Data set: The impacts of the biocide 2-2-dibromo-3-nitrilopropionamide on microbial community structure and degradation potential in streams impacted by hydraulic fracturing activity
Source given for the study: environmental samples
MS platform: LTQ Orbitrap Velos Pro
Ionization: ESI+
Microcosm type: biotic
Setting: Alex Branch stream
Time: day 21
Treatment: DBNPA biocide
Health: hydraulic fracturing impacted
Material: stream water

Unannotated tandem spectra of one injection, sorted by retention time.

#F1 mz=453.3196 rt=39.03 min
strong (>30%): 435.3337
medium (5-30%): 336.2286 209.1652 436.3373 226.1917
weak (<5%): 210.1492

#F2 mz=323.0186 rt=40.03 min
strong (>30%): 323.0186 304.0241
medium (5-30%): 305.0275 295.0237 251.0339

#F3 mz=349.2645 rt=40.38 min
strong (>30%): 340.2593 340.7609
medium (5-30%): 276.7277 321.0506 277.2294 343.3065
weak (<5%): 227.1754 210.1489

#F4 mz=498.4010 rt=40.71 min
strong (>30%): 453.3457
medium (5-30%): 480.3576 481.1058 481.3395 470.3728
weak (<5%): 454.9068 242.8412 173.9507 195.8888 366.8952 235.1316

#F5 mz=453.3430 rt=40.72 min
strong (>30%): 453.3466 435.3364
medium (5-30%): 436.3397 336.2307 209.1664 226.1930 210.1504
weak (<5%): 417.3258

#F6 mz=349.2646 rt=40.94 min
strong (>30%): 340.2592
medium (5-30%): 321.0506 276.7278 303.0401
weak (<5%): 331.0713

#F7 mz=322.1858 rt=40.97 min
strong (>30%): 304.0240

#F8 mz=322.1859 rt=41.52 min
strong (>30%): 304.0239

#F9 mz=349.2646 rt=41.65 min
strong (>30%): 340.2592 321.0506
medium (5-30%): 303.0400 276.7278 331.0712 339.7532 322.0346

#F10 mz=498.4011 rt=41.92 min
strong (>30%): 481.3401
medium (5-30%): 355.2238 337.2130 255.1711 471.3557

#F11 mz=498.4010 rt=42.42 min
strong (>30%): 453.3450
medium (5-30%): 481.1057 481.3412 369.2389 409.0262 453.1658 169.8778 360.1409 299.9297 166.8775 277.7016 403.0514

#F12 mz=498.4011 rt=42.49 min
strong (>30%): 481.3399
medium (5-30%): 481.3046 481.1038 454.3491 355.2227 337.2134 453.3402 255.1705 482.0682 157.8016 189.9846 478.7916 430.3596 330.4102 289.0066 133.1096 375.7473 185.0727 196.9045

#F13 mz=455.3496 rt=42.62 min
strong (>30%): 436.3364 455.3495
medium (5-30%): 437.3391 209.1650 210.1682 337.2316 336.2282 226.1914 227.1949 418.3256

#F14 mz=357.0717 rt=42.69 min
strong (>30%): 250.1544
medium (5-30%): 348.2426 347.7390 340.0452 216.1230 347.2487 322.0346 291.1932 347.7580 120.0236
weak (<5%): 347.2849 339.2362 291.2075 348.7444 339.2188

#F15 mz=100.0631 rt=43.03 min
strong (>30%): 72.0682
medium (5-30%): 72.0807 88.0420 83.9673

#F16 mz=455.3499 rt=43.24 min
strong (>30%): 436.3365 455.3496 437.3392
medium (5-30%): 209.1649 210.1682 337.2316 227.1949 226.1914 336.2281 418.3259
weak (<5%): 211.1522 210.1489

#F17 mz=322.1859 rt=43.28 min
strong (>30%): 304.0239

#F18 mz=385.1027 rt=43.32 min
strong (>30%): 368.0764 353.2069
medium (5-30%): 334.7279 367.0929 350.0648 335.2297 234.1776

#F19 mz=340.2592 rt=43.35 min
strong (>30%): 276.7277 331.2541
medium (5-30%): 210.1489 227.1755 322.0345 277.2295 331.7555 228.1595

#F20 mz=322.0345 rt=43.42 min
strong (>30%): 304.0240
medium (5-30%): 322.0346 303.0401

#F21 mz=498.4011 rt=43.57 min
strong (>30%): 453.1662 453.3446
medium (5-30%): 481.1054 241.8730 337.2133 495.3864 336.2235 227.8778 196.0346 322.3640 306.2537 465.8120 355.0687

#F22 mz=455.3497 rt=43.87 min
strong (>30%): 436.3364 437.3390 455.3496
medium (5-30%): 209.1649 210.1682 337.2315 418.3257 227.1947 336.2281 226.1913
weak (<5%): 338.2341

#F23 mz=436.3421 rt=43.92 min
strong (>30%): 336.2281 226.1914 337.2315 417.3224
medium (5-30%): 436.3363 209.1649 418.3435 210.1489 418.3267 227.1948 335.2442
weak (<5%): 210.1683

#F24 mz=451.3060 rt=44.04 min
strong (>30%): 428.7771 354.2387 433.3174
medium (5-30%): 424.0455 324.2646 337.2126
weak (<5%): 207.1489 120.0234

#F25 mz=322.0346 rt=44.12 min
strong (>30%): 304.0240
medium (5-30%): 322.0346 303.0400

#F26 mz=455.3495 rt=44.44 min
strong (>30%): 436.3363 437.3391 455.3495
medium (5-30%): 210.1681 209.1649 337.2315 227.1949 336.2280 226.1913 338.2342 418.3252 210.1488
weak (<5%): 211.1521

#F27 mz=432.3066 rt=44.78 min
strong (>30%): 387.0907 320.9192 414.0788 322.9162
medium (5-30%): 423.3511 396.0507 423.3148 423.8158 386.0865 310.7589 318.9214 335.0037 210.9501 415.0625 120.0236 387.1963 208.9537 390.9781 321.9249 210.1495 414.1432 411.3713 423.8539 340.8537
weak (<5%): 114.8869 362.1258 283.2305 247.1682

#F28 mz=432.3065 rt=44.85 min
strong (>30%): 320.9193 322.9160
medium (5-30%): 388.0905 120.0235 423.3525 210.9503 354.8950 208.9529 209.1645 337.2056 415.0662 318.9233 415.3047 335.0016 184.9418 197.0187 210.1463 327.3928 140.8730 272.1325 134.8717 276.8271 415.1594
weak (<5%): 241.9074 116.1428 336.1848 247.9048

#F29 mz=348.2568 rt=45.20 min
strong (>30%): 339.7434
medium (5-30%): 339.2515 290.7069 276.2120 330.7383 282.1936

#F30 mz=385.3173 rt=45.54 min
strong (>30%): 368.0764
medium (5-30%): 353.2068 367.2228 334.7275 367.0921
weak (<5%): 226.1440 335.2306 120.0233

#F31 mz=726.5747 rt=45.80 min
strong (>30%): 708.4727
medium (5-30%): 682.4938 690.4628 609.4044 564.3778 338.2153 499.3702 681.4631
weak (<5%): 581.4122 376.2684

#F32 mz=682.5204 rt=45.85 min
strong (>30%): 682.5209
medium (5-30%): 663.5086 437.3399 436.3372
weak (<5%): 435.3338 337.2321 664.5114 454.3678 336.2288 327.2843 209.1652 453.3642 210.1685 645.4976 338.2347 554.4549 455.3504 564.4037 454.3478 326.2808 226.1917 210.1493 211.1526 418.3263 452.3601 227.1953 419.3293 438.3231

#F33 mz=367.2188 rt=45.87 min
strong (>30%): 358.2136 358.7152
medium (5-30%): 349.2085 245.1298 209.1649 357.7109 349.7100 357.2171

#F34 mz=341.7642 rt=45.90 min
strong (>30%): 277.7310 332.2573 277.2294 210.1490
medium (5-30%): 211.1523 278.2323 331.7558 227.1756 228.1789 276.7275 332.7585 228.1594
weak (<5%): 212.1557 229.1625

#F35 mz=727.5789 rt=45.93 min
strong (>30%): 709.4853
medium (5-30%): 683.5054 691.4750 502.2601 608.4019 498.3645 612.2962 386.1294 710.4194 673.4635 580.4055 337.2121 699.5004
weak (<5%): 346.2703 453.3434 638.4836

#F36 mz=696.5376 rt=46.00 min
strong (>30%): 678.4985
medium (5-30%): 470.3418 454.3466 660.4880

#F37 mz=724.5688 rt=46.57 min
strong (>30%): 707.4736
medium (5-30%): 689.4628 681.4971 608.4017 594.3853 671.4539 498.3686 354.2397 453.3421 714.4019 428.1035 646.7862 550.8972
weak (<5%): 573.6168 241.9950 707.7696 443.4357 622.9238 502.2222 518.0871 225.8807

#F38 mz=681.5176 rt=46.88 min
strong (>30%): 681.5221 662.5092
medium (5-30%): 663.5124 436.3395 435.3362 336.2305 453.3669 337.2339
weak (<5%): 644.4989 209.1664 454.3496 563.4034 326.2825 452.3629 553.4554 437.3421

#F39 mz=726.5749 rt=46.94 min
strong (>30%): 708.5099
medium (5-30%): 698.5247 482.3412 582.3929 472.3565 481.3387 471.3539 371.3020 372.3051
weak (<5%): 690.5020 454.3468

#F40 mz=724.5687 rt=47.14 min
strong (>30%): 707.5080
medium (5-30%): 481.3394 471.3549 581.3904 371.3026 697.5221 681.4928 689.4944 453.3444 563.3802
weak (<5%): 580.4453 680.4172

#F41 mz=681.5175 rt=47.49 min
strong (>30%): 681.5190 662.5060
medium (5-30%): 663.5095 436.3376 435.3342 453.3646 336.2290 337.2324
weak (<5%): 644.4958 563.4010 209.1654 454.3477

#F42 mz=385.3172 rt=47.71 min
strong (>30%): 368.0764
medium (5-30%): 334.7276 367.0923 353.2065 350.0652
weak (<5%): 335.2293

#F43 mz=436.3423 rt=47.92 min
strong (>30%): 336.2280 226.1914 337.2314 417.3223
medium (5-30%): 436.3364 209.1649 418.3251 210.1489 227.1948 210.1682 335.2442
weak (<5%): 228.1593 211.1521

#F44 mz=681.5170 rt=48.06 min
strong (>30%): 681.5190 662.5062 663.5096
medium (5-30%): 436.3376 435.3343 453.3648 336.2290
weak (<5%): 337.2324 644.4960 209.1655 563.4009 454.3477 452.3608

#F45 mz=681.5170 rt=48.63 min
strong (>30%): 681.5192 662.5062
medium (5-30%): 663.5096 436.3376 435.3343 336.2291 453.3649
weak (<5%): 337.2326 644.4961 209.1655 563.4010 454.3477 452.3608

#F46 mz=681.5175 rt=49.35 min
strong (>30%): 681.5188 662.5057
medium (5-30%): 663.5092 436.3374 435.3340 453.3645
weak (<5%): 336.2288 337.2322 644.4954 209.1654 563.4008 454.3476 553.4528

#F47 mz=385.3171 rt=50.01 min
strong (>30%): 368.0764
medium (5-30%): 334.7278 367.0925
weak (<5%): 234.1774 350.0649

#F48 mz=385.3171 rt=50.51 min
strong (>30%): 368.0764
medium (5-30%): 367.0924 334.7276 350.0654
weak (<5%): 175.0030

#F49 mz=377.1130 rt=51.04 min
strong (>30%): 349.0817 377.1131
medium (5-30%): 331.0712 321.0505

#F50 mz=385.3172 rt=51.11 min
strong (>30%): 368.0764
medium (5-30%): 334.7273 367.0933 350.0669
weak (<5%): 234.1778 335.2288

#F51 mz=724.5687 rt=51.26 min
strong (>30%): 524.1177 523.1145 506.1072
medium (5-30%): 616.1699 679.4120 505.1027 706.1985 231.9886 376.9931 379.1996 624.9406 617.6580 202.9088 471.4576 714.3986 386.3686 206.8401 217.7711 622.6687 261.8066 220.8673 371.3522
